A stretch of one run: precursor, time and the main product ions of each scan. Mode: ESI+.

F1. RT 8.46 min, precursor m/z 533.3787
93.0733 , 6
97.1081 , 4
124.0888 , 4
135.1120 , 4
166.0808 , 4
212.2373 , 5
225.2021 , 4
251.1221 , 4
253.1405 , 8
253.1825 , 6
262.2282 , 5
285.2159 , 6
297.2232 , 4
303.2846 , 4
321.2837 , 6
322.2769 , 6
323.2923 , 4
337.2731 , 4
361.1777 , 6
361.2628 , 13
362.2676 , 5
381.3291 , 5
422.3421 , 4
441.3944 , 4
516.4012 , 4
531.3350 , 6
531.3783 , 13
533.3730 , 100

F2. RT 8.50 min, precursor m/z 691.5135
117.0926 , 9
136.1228 , 9
175.1303 , 9
213.0979 , 9
224.1681 , 11
233.1398 , 11
253.0263 , 10
255.1095 , 9
262.2087 , 9
279.1677 , 10
279.2429 , 11
293.1959 , 11
299.0211 , 12
302.1760 , 9
314.2850 , 9
321.1695 , 17
321.2671 , 10
323.2967 , 14
336.2422 , 11
363.1986 , 10
378.2449 , 13
408.2438 , 11
484.4975 , 10
561.3868 , 15
673.4788 , 11
688.5070 , 20
689.4077 , 60
689.4924 , 100

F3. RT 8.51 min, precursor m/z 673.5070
115.0740 , 13
121.1007 , 12
123.1227 , 11
170.1128 , 17
198.1398 , 16
227.1193 , 23
237.0933 , 12
274.1783 , 11
276.2269 , 12
278.1736 , 14
313.2857 , 14
319.2248 , 16
336.2271 , 14
337.2753 , 21
355.2527 , 14
356.2735 , 12
375.2519 , 14
483.4056 , 12
510.4003 , 12
511.4300 , 17
617.5342 , 15
634.4846 , 12
635.5173 , 13
670.0513 , 12
670.5145 , 17
671.3303 , 17
671.4276 , 35
671.4903 , 100

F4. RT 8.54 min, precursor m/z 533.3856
126.1385 , 13
139.1081 , 14
180.1317 , 12
185.1399 , 14
189.1096 , 13
194.1634 , 19
223.1697 , 15
236.1550 , 15
245.2281 , 16
253.1552 , 16
253.1839 , 24
254.1790 , 21
255.1534 , 23
256.1898 , 12
262.2467 , 12
275.1197 , 13
297.2336 , 12
299.2853 , 16
321.2818 , 25
389.2823 , 12
432.4179 , 14
445.4111 , 15
513.3052 , 16
513.4769 , 12
515.4551 , 13
531.3586 , 52
531.3992 , 36
533.3931 , 100

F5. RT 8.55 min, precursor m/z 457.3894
97.0898 , 6
114.0678 , 9
157.0752 , 8
157.1182 , 7
163.1274 , 8
185.1190 , 10
189.1094 , 6
189.1525 , 9
195.0981 , 8
200.1635 , 10
201.1479 , 45
202.1627 , 11
239.2299 , 6
297.2262 , 7
297.2840 , 100
298.2755 , 16
299.1402 , 6
315.2697 , 9
323.2961 , 13
337.2714 , 8
409.1805 , 8
419.3983 , 6
439.3600 , 7
439.3919 , 6
440.3807 , 10
454.2696 , 6
455.3236 , 7
455.3798 , 17

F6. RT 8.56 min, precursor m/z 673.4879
95.0890 , 11
143.1089 , 11
199.1383 , 17
211.1415 , 11
227.1322 , 22
233.2173 , 11
277.2038 , 10
313.2755 , 16
323.2892 , 18
335.2221 , 11
339.3014 , 14
353.2402 , 12
377.2671 , 11
397.2504 , 19
398.2389 , 14
415.2213 , 11
415.2762 , 13
416.2591 , 11
483.3583 , 17
565.1629 , 10
653.5048 , 22
654.4623 , 16
655.4637 , 15
656.4315 , 11
670.5079 , 10
671.3184 , 10
671.3646 , 11
671.4844 , 100

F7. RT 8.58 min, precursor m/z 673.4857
95.0940 , 10
127.0811 , 13
209.1547 , 12
227.1304 , 20
228.1355 , 11
234.2178 , 13
245.1510 , 11
251.1679 , 10
261.1079 , 12
279.1333 , 10
304.2344 , 11
312.2297 , 12
319.2105 , 10
337.2809 , 15
355.2843 , 12
373.2121 , 14
377.2617 , 10
381.2321 , 18
413.2480 , 12
415.2238 , 19
415.2573 , 15
652.5018 , 11
657.4403 , 10
668.4216 , 12
671.3763 , 14
671.4312 , 46
671.4880 , 100
671.5719 , 10

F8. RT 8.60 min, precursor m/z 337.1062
151.1466 , 3
226.2108 , 2
235.1229 , 3
317.2872 , 3
335.1295 , 2
337.1039 , 100

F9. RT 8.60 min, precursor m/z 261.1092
175.1549 , 100
244.1218 , 39
259.0870 , 76

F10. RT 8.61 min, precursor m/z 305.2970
145.0802 , 6
220.1993 , 7
235.1864 , 8
249.0968 , 8
271.1640 , 7
289.1464 , 6
289.2822 , 8
305.2929 , 100

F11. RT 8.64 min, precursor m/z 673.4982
173.0269 , 4
227.1294 , 7
280.2620 , 6
303.2104 , 5
303.2360 , 5
306.2170 , 5
319.2169 , 5
321.2806 , 6
323.2866 , 5
335.2259 , 5
338.2753 , 5
339.2950 , 9
357.1437 , 4
372.2635 , 5
387.2532 , 5
393.1976 , 5
393.2270 , 6
394.2771 , 6
511.3679 , 4
512.4154 , 5
617.5014 , 6
635.4521 , 5
637.4555 , 5
670.4309 , 5
670.4768 , 6
670.5001 , 5
671.4802 , 69
673.4979 , 100

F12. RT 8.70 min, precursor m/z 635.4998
165.1643 , 31
173.1196 , 25
243.2023 , 18
277.2221 , 26
279.2306 , 42
321.2802 , 57
322.2813 , 24
337.2683 , 100
338.2659 , 28
339.2955 , 72
341.3010 , 17
353.2098 , 19
353.2587 , 41
354.2755 , 18
355.2823 , 37
508.4084 , 18
599.4958 , 24
615.4293 , 31
615.4882 , 100
616.4638 , 22
616.5137 , 25
617.5038 , 58
618.5369 , 27
632.3817 , 23
632.4897 , 42
633.4623 , 74
633.5147 , 27
635.5022 , 37

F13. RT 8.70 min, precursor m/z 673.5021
95.0787 , 6
135.1159 , 9
152.0891 , 5
172.1259 , 5
227.1364 , 9
229.1520 , 12
235.2406 , 6
242.1490 , 6
297.2548 , 10
318.2871 , 5
323.2965 , 9
343.2828 , 5
354.2789 , 5
355.2959 , 5
369.1855 , 6
369.2443 , 7
375.2406 , 12
387.2358 , 6
449.1902 , 6
497.4233 , 5
510.3719 , 6
510.4164 , 5
573.4589 , 5
583.4515 , 5
635.5208 , 5
671.3714 , 7
671.4933 , 59
673.5021 , 100

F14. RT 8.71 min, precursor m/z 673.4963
108.0403 , 6
143.0863 , 6
153.0829 , 6
163.0986 , 7
177.0531 , 6
189.1140 , 6
227.1323 , 15
233.0716 , 10
252.1958 , 8
261.2241 , 7
262.1725 , 6
309.1535 , 5
309.2845 , 9
319.2288 , 8
323.3008 , 6
337.2798 , 12
375.2255 , 6
387.2088 , 8
387.3287 , 5
393.2502 , 10
394.2611 , 6
575.3682 , 6
653.4867 , 6
657.4892 , 6
670.3987 , 11
671.4008 , 13
671.4608 , 33
673.4952 , 100

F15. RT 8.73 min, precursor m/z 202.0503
160.8445 , 7
202.0506 , 100

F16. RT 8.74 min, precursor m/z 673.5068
95.0869 , 24
189.1013 , 11
195.1051 , 13
227.1318 , 12
235.1112 , 12
261.2244 , 13
293.1634 , 12
295.2275 , 12
297.2790 , 25
319.2094 , 12
320.2191 , 20
322.2892 , 11
323.2980 , 20
338.2654 , 14
339.2762 , 24
375.2618 , 14
377.1632 , 11
387.2131 , 12
393.2498 , 12
475.7704 , 13
545.1973 , 14
545.4071 , 19
655.4890 , 11
656.5273 , 12
665.4078 , 12
670.4110 , 12
670.4758 , 23
671.4734 , 100

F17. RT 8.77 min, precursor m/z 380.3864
116.1456 , 84
156.1424 , 70
164.1118 , 68
184.1781 , 55
195.0945 , 100
234.1879 , 76
237.2128 , 82
264.1494 , 74
265.1398 , 14
268.2726 , 37
280.2571 , 17
282.3019 , 71
294.2385 , 50
322.3134 , 70
324.2871 , 74
363.2793 , 45
378.3697 , 18

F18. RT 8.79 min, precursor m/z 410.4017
95.0697 , 9
100.0484 , 14
107.0927 , 9
121.1094 , 6
128.1078 , 9
129.0977 , 5
145.1064 , 9
156.1369 , 6
172.1663 , 100
174.1492 , 13
198.1311 , 11
201.1611 , 14
237.2072 , 5
239.2334 , 16
244.1586 , 7
278.2065 , 6
298.2115 , 9
306.2722 , 6
346.3396 , 6
358.2775 , 6
392.3651 , 6
393.2624 , 6
408.3849 , 7
410.3987 , 79

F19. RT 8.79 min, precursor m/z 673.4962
135.0858 , 12
168.1198 , 10
171.0550 , 11
171.1205 , 10
219.2164 , 10
237.0809 , 13
245.2264 , 15
313.0982 , 9
322.2693 , 16
335.2324 , 9
336.2151 , 10
337.2605 , 9
341.3018 , 16
343.2549 , 12
395.2939 , 12
530.3475 , 13
538.4313 , 10
587.4698 , 10
594.4283 , 13
617.4953 , 20
618.5195 , 14
627.4500 , 11
635.5290 , 10
670.4380 , 13
670.4915 , 18
671.3152 , 9
671.4834 , 100
671.6439 , 10

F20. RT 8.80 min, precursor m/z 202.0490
125.9728 , 98
165.9723 , 90
184.1047 , 100

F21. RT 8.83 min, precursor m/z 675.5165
114.0569 , 5
168.1456 , 5
183.1049 , 4
195.1017 , 6
236.1282 , 5
281.2686 , 8
322.2994 , 4
337.2691 , 7
365.1333 , 16
379.2390 , 5
672.5139 , 6
673.5014 , 100
675.5106 , 79

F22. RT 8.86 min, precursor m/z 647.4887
139.0798 , 21
170.1201 , 23
197.0915 , 20
205.1961 , 19
216.1281 , 19
220.1530 , 19
236.0762 , 19
245.1403 , 20
275.1918 , 20
279.2346 , 21
291.1905 , 21
293.2079 , 20
304.2359 , 20
307.2038 , 21
323.2846 , 24
324.2651 , 25
336.2303 , 21
337.1042 , 32
337.2286 , 29
337.2763 , 21
339.2914 , 68
349.2870 , 25
351.2465 , 34
367.1985 , 20
459.3975 , 25
645.4110 , 35
645.4681 , 100
645.5641 , 29

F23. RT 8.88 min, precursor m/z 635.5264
213.1537 , 13
227.1120 , 14
229.1339 , 29
245.2247 , 37
261.2243 , 16
263.2358 , 17
278.2332 , 15
279.2311 , 24
323.2840 , 30
335.2524 , 18
337.2731 , 97
338.2928 , 20
339.2984 , 50
351.2581 , 23
353.2700 , 18
355.2523 , 27
355.2754 , 25
475.3839 , 16
599.4955 , 14
615.5026 , 26
617.4165 , 19
617.4833 , 57
617.5210 , 100
618.5159 , 53
619.5126 , 13
633.3890 , 21
633.4648 , 42
633.5037 , 29

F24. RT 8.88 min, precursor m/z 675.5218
161.1308 , 4
179.1366 , 4
213.1431 , 4
245.2358 , 4
263.2360 , 6
280.2637 , 4
281.2676 , 6
317.2110 , 5
321.2384 , 5
322.2646 , 7
329.2452 , 3
335.2551 , 4
336.2278 , 4
337.2701 , 8
365.1335 , 4
377.2500 , 5
377.3151 , 4
380.2999 , 4
393.2392 , 4
396.3152 , 4
492.3772 , 4
577.4113 , 4
633.8975 , 4
672.4478 , 4
672.4905 , 7
673.3774 , 12
673.4839 , 52
675.5144 , 100

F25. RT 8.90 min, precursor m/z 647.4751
135.1212 , 6
167.1481 , 6
169.1295 , 10
195.1255 , 7
199.1130 , 6
207.0881 , 6
221.1191 , 14
239.1259 , 6
276.1842 , 6
297.2834 , 6
308.2281 , 18
337.0608 , 7
337.1053 , 13
337.1875 , 8
339.2793 , 8
355.2845 , 6
366.3144 , 6
368.2127 , 8
391.2516 , 7
392.2495 , 6
393.2499 , 10
505.3909 , 7
631.4095 , 9
633.5141 , 8
645.4277 , 16
645.4762 , 22
645.5526 , 9
647.4711 , 100

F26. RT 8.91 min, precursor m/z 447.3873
139.0842 , 23
163.0368 , 24
179.0494 , 26
179.0673 , 24
181.0850 , 31
208.1335 , 35
233.1989 , 27
237.1473 , 23
265.2104 , 27
293.1363 , 21
313.2656 , 29
315.1346 , 34
341.0293 , 26
343.1497 , 33
345.1629 , 29
363.2855 , 22
389.1558 , 50
399.3659 , 30
402.3821 , 33
411.3526 , 29
427.4091 , 44
428.3334 , 23
428.3658 , 21
428.3875 , 22
445.0831 , 23
445.2090 , 73
445.2433 , 100
445.4100 , 41

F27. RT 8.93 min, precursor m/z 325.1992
105.0656 , 16
183.0984 , 15
205.1810 , 7
207.1311 , 5
291.2062 , 14
306.2153 , 16
307.3007 , 10
323.1895 , 28
323.2725 , 10
323.3048 , 6
325.1992 , 100

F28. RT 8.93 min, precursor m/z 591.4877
99.0800 , 54
109.0884 , 44
110.1128 , 42
117.0987 , 47
180.1073 , 41
191.1749 , 53
261.1620 , 45
264.1955 , 43
277.2187 , 45
291.2257 , 53
293.2144 , 43
293.2461 , 46
295.2641 , 84
296.2622 , 51
297.2795 , 40
309.2410 , 99
310.3151 , 40
311.2566 , 100
313.2039 , 55
321.2877 , 88
323.2599 , 63
323.2924 , 75
335.2220 , 42
337.2397 , 40
345.1779 , 41
513.4125 , 47
589.4337 , 95
589.4832 , 94

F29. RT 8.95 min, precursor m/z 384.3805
109.1001 , 51
196.2153 , 35
204.1432 , 14
217.1550 , 38
240.2378 , 34
282.3068 , 38
297.2926 , 23
310.3475 , 42
338.3448 , 29
341.3350 , 40
349.3067 , 38
349.3547 , 46
356.3928 , 58
366.3306 , 49
366.3594 , 100
382.1139 , 49

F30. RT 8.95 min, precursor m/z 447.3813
96.9759 , 4
121.0644 , 12
133.0986 , 12
162.0911 , 12
169.0912 , 12
173.1322 , 8
181.0671 , 16
181.0872 , 11
182.1963 , 4
237.1481 , 11
245.1476 , 13
251.1679 , 8
253.0696 , 5
256.2103 , 12
271.0627 , 6
275.2105 , 13
359.0198 , 7
377.2474 , 10
426.3721 , 4
427.3506 , 8
428.3658 , 8
429.1664 , 13
429.3223 , 10
442.3070 , 5
445.2313 , 43
445.3082 , 10
445.3762 , 5
447.3802 , 100

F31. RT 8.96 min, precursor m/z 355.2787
97.0657 , 10
121.1031 , 22
149.0985 , 11
160.1140 , 10
197.1421 , 8
213.1568 , 8
257.2027 , 22
336.3227 , 13
337.2380 , 6
353.2751 , 10
355.2811 , 100

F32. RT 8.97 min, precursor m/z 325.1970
171.1075 , 22
171.1282 , 22
183.1304 , 18
256.2227 , 20
293.2127 , 15
309.1714 , 16
323.2985 , 23
325.1935 , 100

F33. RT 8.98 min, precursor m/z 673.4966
99.0849 , 5
109.1060 , 6
110.0686 , 5
135.0863 , 6
171.0903 , 5
173.1320 , 6
222.1782 , 6
227.1571 , 5
232.1719 , 6
239.1758 , 6
263.2151 , 6
265.2574 , 8
271.1310 , 5
321.2756 , 4
375.2458 , 5
407.3266 , 5
412.2117 , 5
505.3865 , 5
548.3807 , 5
549.4476 , 5
559.3945 , 5
586.4186 , 5
599.4937 , 5
636.5239 , 5
654.4331 , 5
671.4829 , 27
671.5740 , 5
673.5018 , 100

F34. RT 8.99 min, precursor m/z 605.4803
133.1082 , 11
191.1531 , 15
207.0832 , 10
223.1121 , 10
239.1703 , 16
239.2264 , 12
252.2011 , 15
275.2034 , 32
296.2108 , 11
307.1858 , 14
309.2433 , 12
311.2646 , 19
313.2617 , 19
319.1648 , 11
321.1958 , 11
323.2646 , 17
337.2920 , 10
340.2145 , 11
351.2571 , 10
367.3133 , 10
379.2429 , 13
460.4252 , 11
602.5179 , 100
603.3835 , 14
603.4197 , 17
603.4618 , 44
603.5112 , 24
603.5945 , 15

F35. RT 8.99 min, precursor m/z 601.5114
95.0850 , 3
97.1015 , 4
109.1080 , 4
137.1350 , 4
169.1071 , 3
209.1202 , 3
244.2028 , 3
252.2376 , 4
259.2456 , 3
273.2122 , 3
273.2557 , 4
275.2026 , 6
277.2142 , 4
309.2133 , 6
313.2737 , 8
317.1530 , 4
317.2969 , 4
321.2810 , 4
323.2214 , 3
351.2912 , 4
370.2793 , 5
395.3289 , 3
409.3119 , 3
439.3546 , 3
475.4166 , 6
517.3983 , 3
599.4676 , 7
601.5195 , 100

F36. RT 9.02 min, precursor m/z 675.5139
97.0905 , 6
165.1159 , 7
170.1338 , 7
187.1487 , 13
263.1135 , 7
279.2321 , 7
322.1882 , 13
324.2465 , 8
337.1064 , 16
339.2828 , 10
347.2263 , 7
357.2506 , 7
365.1386 , 16
381.3043 , 6
399.2750 , 11
409.2686 , 7
421.2708 , 6
434.2849 , 12
534.4290 , 6
543.3669 , 12
545.3777 , 7
631.4713 , 7
659.3799 , 6
659.5245 , 8
672.5051 , 8
672.5392 , 6
673.4896 , 65
675.5121 , 100

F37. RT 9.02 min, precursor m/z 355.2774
111.1136 , 10
189.1655 , 11
213.1106 , 20
223.0714 , 19
229.2047 , 11
264.2315 , 13
295.1568 , 10
353.1900 , 18
353.3448 , 17
353.3745 , 12
355.2724 , 100

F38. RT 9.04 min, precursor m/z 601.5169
97.0993 , 4
121.1087 , 3
152.1518 , 2
153.1252 , 3
163.1036 , 3
183.1404 , 3
183.8563 , 3
205.1944 , 3
243.2059 , 2
261.1820 , 2
261.2363 , 3
267.2339 , 2
275.2304 , 3
280.2327 , 2
289.2565 , 3
317.2957 , 2
319.2767 , 3
321.2405 , 5
353.2659 , 3
365.1276 , 3
411.3970 , 3
489.3663 , 4
489.4313 , 3
490.3746 , 3
525.4667 , 3
582.4681 , 5
599.5007 , 3
601.5140 , 100

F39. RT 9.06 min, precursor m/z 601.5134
191.1793 , 2
233.1727 , 2
235.2122 , 2
247.2115 , 2
254.1923 , 2
257.2266 , 2
275.1871 , 2
275.2306 , 2
285.2393 , 3
289.2687 , 2
303.2189 , 2
303.2668 , 2
309.2410 , 2
321.2822 , 2
337.2908 , 2
427.3545 , 2
440.3538 , 2
446.3670 , 2
475.3849 , 4
489.4343 , 5
503.4423 , 2
517.4189 , 2
525.4663 , 2
526.4767 , 2
547.4696 , 2
583.4977 , 2
599.4521 , 3
601.5179 , 100

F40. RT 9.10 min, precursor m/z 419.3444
96.0480 , 53
135.0809 , 35
153.0537 , 100
154.1028 , 37
161.9724 , 15
163.0715 , 31
163.1267 , 32
180.9921 , 30
235.0279 , 17
400.3431 , 9

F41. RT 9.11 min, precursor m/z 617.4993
139.0813 , 8
162.1381 , 7
233.2246 , 7
245.2189 , 9
261.2314 , 12
264.2408 , 7
265.2154 , 11
279.2002 , 8
279.2316 , 40
281.2369 , 7
286.1966 , 7
321.2805 , 100
322.2205 , 9
322.2880 , 10
323.2970 , 10
333.2084 , 8
335.2361 , 7
337.2711 , 81
338.2413 , 12
338.2838 , 24
349.2415 , 7
355.2899 , 9
503.3916 , 7
599.5063 , 11
601.5143 , 9
615.4398 , 7
615.4975 , 18
617.5065 , 51

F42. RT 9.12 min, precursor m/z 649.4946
113.0680 , 18
151.1115 , 15
165.1180 , 15
165.1324 , 15
168.1382 , 16
198.1345 , 15
275.2131 , 18
277.1952 , 17
279.2307 , 28
293.2195 , 18
295.1942 , 17
321.2449 , 24
323.2812 , 37
335.2119 , 19
337.1042 , 97
337.2455 , 32
337.2723 , 35
338.1277 , 15
339.2932 , 35
349.2268 , 18
367.2535 , 17
534.4070 , 24
617.5194 , 23
633.5083 , 16
646.5018 , 22
647.3745 , 19
647.4421 , 82
647.4861 , 100

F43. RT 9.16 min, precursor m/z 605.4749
170.1190 , 13
188.0451 , 15
228.1904 , 14
237.9556 , 13
247.1653 , 16
252.1074 , 14
254.2036 , 17
267.1792 , 21
275.1499 , 15
275.1849 , 13
275.2096 , 31
291.1879 , 15
297.2575 , 23
313.2729 , 25
347.2092 , 17
349.2422 , 29
353.2498 , 13
366.8934 , 13
375.2557 , 15
562.5330 , 14
587.4943 , 18
589.5021 , 25
590.4931 , 16
602.4669 , 21
602.5054 , 15
603.3901 , 26
603.4656 , 100
605.4833 , 64

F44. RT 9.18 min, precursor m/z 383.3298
151.1494 , 13
161.0335 , 20
161.0972 , 18
163.1546 , 13
175.1168 , 14
240.1917 , 19
247.2440 , 20
248.2311 , 13
271.1884 , 7
273.1964 , 16
312.3210 , 16
325.2863 , 17
338.3267 , 9
368.2334 , 9
381.2121 , 11
383.3255 , 100

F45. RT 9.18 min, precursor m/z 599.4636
87.0339 , 16
155.0763 , 15
175.1250 , 18
231.1768 , 15
240.2241 , 14
240.2621 , 13
260.2090 , 15
279.2318 , 19
280.2298 , 27
297.2711 , 13
299.2328 , 16
305.2503 , 15
310.2136 , 16
313.2789 , 22
317.1829 , 20
321.2474 , 12
325.2447 , 32
345.2209 , 14
353.2653 , 18
382.2820 , 15
411.3333 , 18
413.3625 , 13
463.3380 , 20
562.4370 , 13
596.4302 , 16
597.4104 , 13
597.4711 , 22
599.4599 , 100

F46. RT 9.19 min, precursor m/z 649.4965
93.0739 , 12
97.0744 , 14
123.0862 , 13
167.1007 , 13
171.0907 , 11
191.1056 , 12
233.2310 , 13
235.0482 , 14
252.0683 , 11
259.1929 , 11
277.2217 , 19
307.2317 , 13
313.2182 , 11
323.2987 , 31
337.0938 , 100
337.2823 , 29
338.0995 , 16
367.2521 , 28
373.2413 , 12
475.3738 , 14
587.4913 , 11
615.4920 , 11
631.4797 , 11
633.4937 , 12
635.4191 , 12
635.5338 , 12
647.4820 , 50
649.5059 , 85

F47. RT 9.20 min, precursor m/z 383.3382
97.0622 , 13
107.0866 , 17
151.1474 , 11
153.1685 , 16
161.1057 , 13
171.1169 , 14
173.0993 , 20
193.1914 , 19
227.2065 , 19
247.2623 , 17
251.2423 , 17
253.1833 , 15
269.2240 , 8
280.3054 , 4
283.1607 , 18
299.2548 , 17
311.2146 , 8
312.2933 , 14
312.3381 , 11
314.3235 , 18
325.2071 , 9
381.2881 , 16
381.3456 , 17
381.4152 , 9
383.3370 , 100

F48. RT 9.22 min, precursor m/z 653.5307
93.0731 , 12
95.0886 , 18
97.0673 , 14
171.1343 , 13
247.2419 , 12
280.2374 , 15
297.2871 , 18
321.2819 , 14
323.2978 , 17
337.1012 , 100
338.0419 , 14
338.1028 , 21
338.2774 , 18
339.2814 , 15
339.3055 , 11
351.2437 , 13
355.2944 , 15
369.2956 , 16
371.2727 , 15
399.2353 , 12
509.4112 , 12
617.5214 , 21
619.5316 , 11
633.4731 , 16
635.5228 , 30
651.4450 , 20
651.5244 , 22
651.5639 , 13

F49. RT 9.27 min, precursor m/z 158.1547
141.0943 , 100

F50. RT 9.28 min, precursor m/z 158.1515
102.0933 , 16
158.1536 , 100

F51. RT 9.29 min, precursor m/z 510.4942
93.0532 , 8
121.1008 , 10
168.1136 , 9
213.1487 , 16
224.2488 , 7
228.2455 , 11
236.1707 , 9
236.2349 , 46
237.2057 , 8
237.2316 , 10
243.1761 , 10
252.2562 , 7
252.2806 , 10
253.2834 , 9
254.2440 , 11
264.2711 , 100
265.2644 , 12
282.2769 , 11
296.2561 , 11
297.2885 , 8
325.3147 , 12
474.4332 , 6
474.4683 , 7
492.3999 , 21
492.4731 , 80
493.3782 , 6
493.4735 , 43
508.3853 , 10

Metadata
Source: Homo sapiens
Mass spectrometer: maXis
Sample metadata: extract: 80% methanol; method: reverse phase C18, positive ESI, maXis II; clinical group: deceased; treatment: decomposition of donor body outdoors; material: skin swab
Project: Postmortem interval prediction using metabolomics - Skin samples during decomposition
